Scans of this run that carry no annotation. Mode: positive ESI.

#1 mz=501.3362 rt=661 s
- VS (50-100%): 226.9515 247.1307 457.3420
- S (20-50%): 159.0783 415.3170 458.3453 499.3759
- M (5-20%): 95.0511 109.0254 150.0301 229.1223 232.1071 233.0904 248.1353 279.2251 345.2155 362.9240 375.3269 416.3214 429.3304 458.9484 459.3439

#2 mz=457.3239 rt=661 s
- VS (50-100%): 455.3131
- S (20-50%): 233.0926 345.2170
- M (5-20%): 59.0705 92.1241 120.9657 166.0953 175.0120 189.0471 203.0616 203.1035 214.0744 236.1308 275.2347 346.2232 347.2183 392.2893 393.2111 413.2653 414.2770 415.2852 419.3697

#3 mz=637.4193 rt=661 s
- VS (50-100%): 158.9618 173.0752 226.9528 430.9120 501.3593
- S (20-50%): 130.1584 243.1407 250.9973 362.9282 429.3344 474.1792 481.3627 498.9051 502.3575 555.3235 565.3674 569.3145 603.3851 634.4379 635.3618 635.3959 635.4408

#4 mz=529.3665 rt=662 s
- VS (50-100%): 485.3597
- S (20-50%): 226.9518 486.3620 491.3297 526.2908 527.3722
- M (5-20%): 123.0957 125.0286 135.0789 144.0736 166.0928 175.0726 188.0988 227.9669 230.1688 234.1563 351.1833 442.3405 459.3842 461.3826 487.3610 491.4209

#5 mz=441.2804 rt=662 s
- VS (50-100%): 438.5031 439.5044
- M (5-20%): 147.1306 159.1143 161.1012 177.0943 186.2229 201.0389 214.2521 216.1528 277.2227 304.9732 319.2257 333.2439 334.3201 365.2849 371.1640 371.9678 403.3040 404.3079 421.3171 438.2449

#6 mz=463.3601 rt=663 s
- VS (50-100%): 445.3683
- S (20-50%): 177.0889 403.3503 446.3663
- M (5-20%): 97.1007 111.1480 125.0620 125.1311 139.0760 153.0936 155.0714 158.9649 165.0891 167.0700 178.0913 385.3467 399.3636 404.3508 417.3708 428.3690 447.3716 461.3657

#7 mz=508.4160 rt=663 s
- VS (50-100%): 179.7832 328.2167 441.2983 469.3288 469.3854 475.3631 505.5447
- S (20-50%): 140.0460 141.0913 161.1340 283.1724 297.1280 307.9066 337.3436 343.1732 371.1546 416.3574 445.3695 466.3806 470.3289 471.3925 505.4229

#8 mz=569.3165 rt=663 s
- VS (50-100%): 569.3183
- S (20-50%): 226.9510 362.9310 501.3520 502.3555
- M (5-20%): 132.9881 136.1097 137.1151 150.1320 177.0547 282.3106 429.3413 430.9146 473.3673 527.3307 527.3764 529.3160 531.3784 544.2875 566.4082 567.3177 567.3987

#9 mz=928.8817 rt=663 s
- VS (50-100%): 494.5653
- S (20-50%): 486.3649 495.5661
- M (5-20%): 240.9783 253.1143 346.2585 408.9430 433.5132 463.3549 469.3275 470.3315 471.3864 485.3600 496.5734 503.2666 522.5952 523.6060 535.2529 555.5957 565.2780 566.2916 926.7399

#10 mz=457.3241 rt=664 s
- VS (50-100%): 455.3091
- S (20-50%): 345.2193
- M (5-20%): 119.0834 151.0792 155.0755 161.1361 163.0720 165.0884 166.0128 187.0598 189.0877 203.1064 245.1508 251.1007 257.1092 264.7894 289.0863 333.8282 411.3804 419.3463 427.3564 454.3423

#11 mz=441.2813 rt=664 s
- VS (50-100%): 438.5034 439.5087
- S (20-50%): 175.0365 438.2385 439.2332
- M (5-20%): 140.1398 143.0360 199.1438 200.1055 217.0983 218.9172 235.1353 243.2195 269.1042 275.1133 343.1391 377.2246 401.3384 413.1624 417.7259 439.2849 439.4094

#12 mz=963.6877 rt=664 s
- VS (50-100%): 485.3594
- S (20-50%): 486.3624 501.3491
- M (5-20%): 158.9658 226.9518 247.1313 263.0683 329.7897 399.2297 480.2558 487.3611 494.5622 499.3304 499.3672 502.3580 503.3602 505.3313
- W (0-5%): 280.9756 291.1507 359.1895 491.3711 499.4241

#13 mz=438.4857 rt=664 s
- VS (50-100%): 166.0077 187.0598 189.0193 214.2524 261.2519 323.3665 337.1490 365.1280 371.1642 391.3193 397.1834 435.3511 436.1930
- S (20-50%): 146.0796 175.1485 216.9224 226.9458 265.9565 317.2863 339.6788 406.2218 426.2827

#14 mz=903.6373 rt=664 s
- VS (50-100%): 441.2958 441.3300
- S (20-50%): 442.2984 442.3343 485.3589 486.3611
- M (5-20%): 193.0435 213.1344 226.9517 242.9682 315.1597 333.1413 443.2975 443.3257 445.3474 473.3636 494.5683 605.2656 623.2886 634.8738 770.8471 901.5081

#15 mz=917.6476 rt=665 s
- VS (50-100%): 455.3110
- S (20-50%): 485.3615
- M (5-20%): 158.9623 161.0502 226.9603 268.7648 371.2341 419.3458 430.1786 438.3362 441.3018 446.2592 456.3130 457.3494 459.3851 494.5611 495.5648 523.6097 524.6090 655.4471 719.4232 915.5118

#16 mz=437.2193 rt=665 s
- VS (50-100%): 150.0280 214.2518 434.2920 435.2089 435.2944
- S (20-50%): 141.1644 149.0291 175.0408 179.0739 215.2522 252.8848 259.1175 264.2007 268.1391 299.1378 320.8622 349.9861 371.1654 389.3577 391.4773 435.3432 435.4706

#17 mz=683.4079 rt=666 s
- VS (50-100%): 219.1001 681.4725
- S (20-50%): 146.1087 151.0476 151.1308 167.0712 199.1441 245.1573 251.0979 261.1622 273.1187 283.2590 287.0060 287.2354 291.1171 355.1879 401.2322 453.3804 456.3600 509.7649 680.4440 681.5428

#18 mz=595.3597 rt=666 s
- VS (50-100%): 497.2787
- S (20-50%): 226.9521 331.1801 385.1516 525.2875
- M (5-20%): 122.1017 151.0305 158.9635 173.0804 181.1090 183.0129 190.1320 209.1584 254.2963 375.3064 470.2561 498.2828 509.2744 526.2913 527.3985 592.3091 593.4147

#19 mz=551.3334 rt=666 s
- VS (50-100%): 497.2778
- S (20-50%): 498.2822
- M (5-20%): 117.0917 125.1376 150.1366 227.0211 251.0533 271.1653 283.1820 304.2746 375.3257 441.2171 475.2993 476.3039 481.2626 482.2684 485.3632 486.3700 513.3704 519.5213 549.3758 549.3920

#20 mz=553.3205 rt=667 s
- VS (50-100%): 497.2797
- S (20-50%): 498.2848 551.3553
- M (5-20%): 441.2159 482.3755 485.3586 499.2824 551.4160
- W (0-5%): 108.0809 216.0746 254.2903 385.1567 441.2563 515.2944 538.3019 550.6230 551.6339

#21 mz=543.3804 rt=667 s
- VS (50-100%): 147.1139 287.1674 483.3742 540.3969 541.3893
- S (20-50%): 109.1033 117.0682 119.0837 121.1021 139.1125 158.9586 201.1659 207.1115 221.0845 231.1319 231.1602 313.2728 417.2901 462.3829 479.7731 484.3924 507.3062

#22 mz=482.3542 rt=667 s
- VS (50-100%): 441.2995 441.3333 442.3030 480.5460
- S (20-50%): 67.0852 137.1337 153.0503 155.0759 166.0646 173.1241 175.0106 248.1394 255.1384 265.2159 361.2263 375.1990 399.3689 411.2361 413.2594 439.3212 467.3488 480.5177

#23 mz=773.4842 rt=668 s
- VS (50-100%): 226.9509 493.2759 494.2856 771.4896
- S (20-50%): 283.0484 362.9234 430.9246 494.5699 495.5785 498.9011 521.3126 522.3127 566.8873 769.5430 771.8420
- M (5-20%): 93.0701 247.2374 309.2377 431.9107 731.5114 770.5353 770.8193

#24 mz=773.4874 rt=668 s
- VS (50-100%): 226.9505 493.2752 771.4871
- S (20-50%): 494.2826 498.9036 521.3092
- M (5-20%): 158.9648 309.2377 345.2366 362.9270 415.2010 430.9178 431.2746 495.2811 499.3293 519.2955 522.3102 634.8765 637.4519 731.5403 769.5315 770.5134

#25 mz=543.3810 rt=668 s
- VS (50-100%): 541.3922
- S (20-50%): 121.1012 203.1780 256.3033 458.9409 481.3549 482.3662 483.3761 484.4008 505.3361 540.3530 540.4103
- M (5-20%): 133.0971 142.0859 153.0602 199.1585 273.0995 475.3199 497.4018 500.3690 541.2884 541.8485

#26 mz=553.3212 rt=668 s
- VS (50-100%): 497.2791 551.3555
- S (20-50%): 498.2835 550.6229
- M (5-20%): 107.0790 133.1046 145.1003 151.0430 177.0903 352.8934 419.3544 441.2216 442.2295 464.5073 465.5228 482.2654 483.2802 483.3983 498.3633 499.2874 515.3704 551.6287

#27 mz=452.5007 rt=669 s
- VS (50-100%): 187.0332 188.0434 189.0607 226.2575 254.2841 275.1590 281.9414 354.2366 405.2570 413.2123 413.2660 449.3554 450.3451 450.3788
- S (20-50%): 213.2513 254.1216 297.1899 365.1520 381.9601 385.1953 403.3642 414.2650

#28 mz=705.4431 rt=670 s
- VS (50-100%): 226.9501 228.9506 273.1476 301.1399 315.1615 359.2212 370.2426 430.9118 498.8991
- S (20-50%): 158.9633 161.0961 235.0952 235.1295 249.1422 294.9536 331.1886 347.1886 362.9252 377.2256 663.4642 701.4244 702.3735

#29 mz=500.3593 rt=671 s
- VS (50-100%): 226.9513
- S (20-50%): 188.0441 233.0796 454.3406 497.5777
- M (5-20%): 107.9732 158.9631 175.0151 187.1118 189.0512 231.0934 239.0202 268.1261 362.9256 394.9067 425.3584 455.3805 456.3118 457.3981 467.7262 481.3682 498.5856

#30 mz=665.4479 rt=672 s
- VS (50-100%): 362.9359 662.4493 663.4550
- S (20-50%): 158.9636 165.1270 174.1047 204.1222 226.9490 265.9926 430.9164 498.8957 542.3988 583.3873 603.4401 663.7573
- M (5-20%): 123.1132 164.1031 205.1207 304.1532 311.2995 605.4492 662.3801

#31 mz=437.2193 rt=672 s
- VS (50-100%): 435.3782
- S (20-50%): 97.1006 127.1493 153.0919 157.0847 165.0912 167.0429 179.1032 195.1204 237.1562 242.2884 309.2557 320.8631 363.3230 418.4020 434.2877 434.7400 435.2269 435.2867
- M (5-20%): 127.0743 140.0764 245.2322

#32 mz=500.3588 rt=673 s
- VS (50-100%): 227.0056
- S (20-50%): 159.0009 233.1344 481.4773 497.6914
- M (5-20%): 228.0105 229.0205 229.1410 245.2074 246.2148 247.1871 261.1962 266.0307 295.0085 363.0148 454.4512 457.3890 457.4732 459.4465 468.4246 497.4771 498.7375

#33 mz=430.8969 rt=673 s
- VS (50-100%): 227.0053
- M (5-20%): 133.1152 137.1177 159.0016 163.1445 165.1310 168.1113 216.2338 226.9768 251.1931 275.2413 288.3413 293.2424 297.0722 311.3709 317.3596 340.2455 360.2430 362.3162 416.3475 429.2828 429.3822

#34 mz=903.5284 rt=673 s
- VS (50-100%): 227.0052 885.7598
- S (20-50%): 469.4429 494.6768 575.4022 592.3992 623.4352 635.0156 703.0516 825.7264 886.7719 901.7784 901.8161
- M (5-20%): 250.2193 373.2981 441.4006 591.4030 622.4282 809.7297 827.7420 855.7439 887.7625

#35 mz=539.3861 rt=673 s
- VS (50-100%): 499.4960
- S (20-50%): 454.4420 469.4357 500.5051 507.5054 536.7076 537.7044
- M (5-20%): 139.1106 233.1391 266.0262 267.0366 351.2371 432.1262 435.4509 459.0520 467.4730 473.4734 482.4797 501.5059 522.5135 537.3848 537.5248

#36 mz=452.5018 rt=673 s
- VS (50-100%): 149.0675 205.0951 279.7605 385.2770 393.3052 413.3649 450.4675
- S (20-50%): 188.0866 217.1304 227.1448 233.2813 245.1946 255.2886 260.1839 279.2580 302.2127 365.2089 367.2162 375.3815 388.3839 410.4552 432.4283

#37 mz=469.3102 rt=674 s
- VS (50-100%): 215.1941
- S (20-50%): 151.1111 175.1069 185.9366 197.1498 203.1985 227.1847 258.1048 266.0270 286.0985 362.1274 425.3967 467.2096 467.6512
- M (5-20%): 172.1554 184.9364 197.9891 203.1191 216.1991 275.2120 331.2671 393.4310

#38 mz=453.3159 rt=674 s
- VS (50-100%): 184.9337 315.2363 413.3640 451.3339 453.3203
- S (20-50%): 97.1222 123.1521 153.1266 164.1454 177.1568 187.0828 188.0896 212.1589 247.2000 249.1943 261.1645 277.2763 329.2162 409.4578 414.3632 438.3389 451.4677

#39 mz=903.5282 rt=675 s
- VS (50-100%): 885.7675
- S (20-50%): 469.4435 825.7343 886.7681
- M (5-20%): 159.0034 227.0071 363.0065 455.4195 459.3288 499.0166 531.3645 591.3967 592.4006 605.4206 635.0285 810.7308 826.7366 853.7260 858.7693 887.7744 888.7774 901.8023

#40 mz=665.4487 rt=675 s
- VS (50-100%): 663.6176
- S (20-50%): 431.0164 495.4571
- M (5-20%): 125.1301 173.1204 187.2035 227.0049 247.1869 335.3102 363.0063 409.3411 487.4354 495.4217 503.4513 504.4514 505.4846 577.5278 597.4617 647.6192 648.6185 662.6008 663.9169

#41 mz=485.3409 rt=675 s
- VS (50-100%): 483.4979
- S (20-50%): 217.1374
- M (5-20%): 107.1118 135.1106 148.1142 173.1266 199.1390 200.1543 230.1760 311.3750 344.3040 351.0437 441.3948 442.4033 443.3957 467.4609 482.3867 482.4868 482.5435 483.3687 483.4160 483.7336

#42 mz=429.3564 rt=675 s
- VS (50-100%): 165.1313
- S (20-50%): 227.0064
- M (5-20%): 137.1288 149.1315 163.1526 166.1346 175.1553 177.1347 191.1526 205.1736 219.1913
- W (0-5%): 173.1752 176.1286 201.1798 233.2110 275.2652 289.2878 317.3264 401.4372 411.4635

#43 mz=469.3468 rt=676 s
- VS (50-100%): 215.1927 216.2006 227.0076 266.0319
- S (20-50%): 116.0844 130.0221 136.1456 171.1657 172.1609 203.1507 240.7619 268.0971 269.2912 277.2801 285.2782 301.1628 359.0363 411.0012 418.3902 467.2853 467.4349 467.5013

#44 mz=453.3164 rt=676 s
- VS (50-100%): 157.0806 184.9395 187.0840 188.0845 213.0851 231.1589 245.1269 249.9904 271.0415 284.2303 294.3453 315.2314 331.0865 413.3686 414.3702 433.3492 439.4197 450.3094 450.3922 451.3352
- S (20-50%): 450.4402 451.4457

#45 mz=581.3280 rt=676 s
- VS (50-100%): 545.5070
- S (20-50%): 546.5094 547.5080 579.5411
- M (5-20%): 509.5194 548.5038
- W (0-5%): 228.0765 303.3434 493.6775 510.5183 541.5535

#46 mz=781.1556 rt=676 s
- VS (50-100%): 176.1545 227.0066 356.1512 372.1870 373.1917 447.2340 777.7310
- S (20-50%): 46.9589 117.0235 135.0354 150.1709 273.1494 281.1181 317.2154 360.1271 394.3230 424.3841 469.4736 509.5076 523.4438 639.6327 777.4262

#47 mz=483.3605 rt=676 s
- VS (50-100%): 481.3792
- S (20-50%): 217.1389
- M (5-20%): 133.1156 135.1142 137.1718 146.1324 173.0170 241.1883 246.1626 280.1644 305.2351 317.2047 331.3401 374.0150 395.2287 413.3773 423.4702 441.4056 442.4186 446.4758 467.4531 481.6718

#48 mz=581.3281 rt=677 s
- VS (50-100%): 545.6379 579.6815
- S (20-50%): 546.6407 547.6343
- M (5-20%): 299.3026 548.6399
- W (0-5%): 579.6256

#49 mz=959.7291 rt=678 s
- VS (50-100%): 216.2482 227.0619 279.2027 326.3868 389.4518 403.4146 437.1325 510.6545 512.2932 516.6582 563.5967 629.7800 643.6938 646.9858 678.6403 733.8755 791.8876 791.9773 855.9807
- S (20-50%): 259.2813 337.3234 511.6581

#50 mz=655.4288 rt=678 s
- VS (50-100%): 653.7504 653.7972
- S (20-50%): 142.1496 161.2117 178.1813 189.2259 194.1620 217.2216 221.2029 229.0640 243.2516 247.2514 301.1139 303.3010 357.0015 431.5278 541.6468 542.6471 593.6997 599.7438 652.7009 653.6848

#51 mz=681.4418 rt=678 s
- VS (50-100%): 147.1871 153.1718 188.1731 239.2927 343.3866 567.6900 569.6880 597.6133 613.6419 620.7308 665.9227 678.8481 679.7726
- S (20-50%): 201.2220 215.2103 225.2119 237.2586 243.2517 289.3078 293.3101 501.4967 522.8677

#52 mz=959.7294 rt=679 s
- VS (50-100%): 227.0616 317.3556 343.3602 353.8335 517.4732 517.5593
- S (20-50%): 227.1725 233.2675 258.0962 293.3006 319.3755 509.5935 513.5276 517.6000 517.6544 519.6232 535.5238 553.6262 617.6833 651.8038 850.7050 938.6217

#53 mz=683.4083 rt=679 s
- VS (50-100%): 681.7984
- M (5-20%): 97.0101 177.1691 187.1556 235.2421 237.1049 249.2822 287.2962 289.3242 301.2896 329.3394 338.3949 341.3833 343.3971 346.4152 555.6468 567.6761 679.7692 680.8777 681.2500 681.7349 681.8988

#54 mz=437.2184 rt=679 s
- VS (50-100%): 122.1495 138.1526 149.0936 150.1285 305.3215 321.2923 374.4581 425.0304 433.7878 434.4016 434.4919 435.3713
- S (20-50%): 435.4352

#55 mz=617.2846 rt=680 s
- VS (50-100%): 579.6114 581.6119 615.6053
- S (20-50%): 543.6179 544.6201 545.6147 580.6159 582.6155 615.7512
- M (5-20%): 175.1594 227.2506 228.2540 267.3367 341.3679 346.3990 513.6901 543.6649 546.6164 583.6060 584.6118 614.6402 614.7413

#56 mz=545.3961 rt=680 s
- VS (50-100%): 543.6653
- S (20-50%): 135.1485 147.1917 149.0937 171.1803 247.2905 251.2158 259.2456 345.4155 501.5956 543.5225 543.7936
- M (5-20%): 112.8744 133.1702 165.1299 171.1986 229.2596 274.3176 333.2733 367.0720 482.5060 483.5818

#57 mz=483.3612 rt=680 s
- VS (50-100%): 481.4938
- M (5-20%): 94.0682 135.1451 137.1204 138.1316 171.0918 176.2201 215.2596 217.1870 233.2645 253.2391 298.3117 329.4034 411.3976 413.4662 424.3455 435.4188 439.5032 441.5112 480.5386 480.7429 481.7862

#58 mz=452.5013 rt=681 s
- VS (50-100%): 183.1631 187.1214 223.2204 257.2622 325.3694 393.4250 400.4766 413.3662 413.4624
- S (20-50%): 133.9778 187.1639 217.2062 315.3471 338.4023 351.3404 365.3045 371.3637 420.9692 449.4072 450.5009

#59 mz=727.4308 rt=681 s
- VS (50-100%): 163.1506 219.2075 291.2409 333.3641 373.3820 393.3594 399.4058 594.1061 611.1554 679.7800 686.8105 724.8221 725.8443
- S (20-50%): 281.2836 303.3061 331.3135 343.3875 385.4250 387.4452 439.5199 525.6353 685.7778

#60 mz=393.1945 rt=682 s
- VS (50-100%): 149.0951 150.0993 159.0414 217.1886 227.0583 237.1939 359.4236 362.3847 390.3672 391.3843
- S (20-50%): 390.4497 391.2981

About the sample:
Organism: Cyanobacteria
MS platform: maXis
Preparation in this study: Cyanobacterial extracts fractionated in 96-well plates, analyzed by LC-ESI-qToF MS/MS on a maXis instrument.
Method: LC-ESI-qToF MS/MS, maXis
Dataset: Cyanobacteria
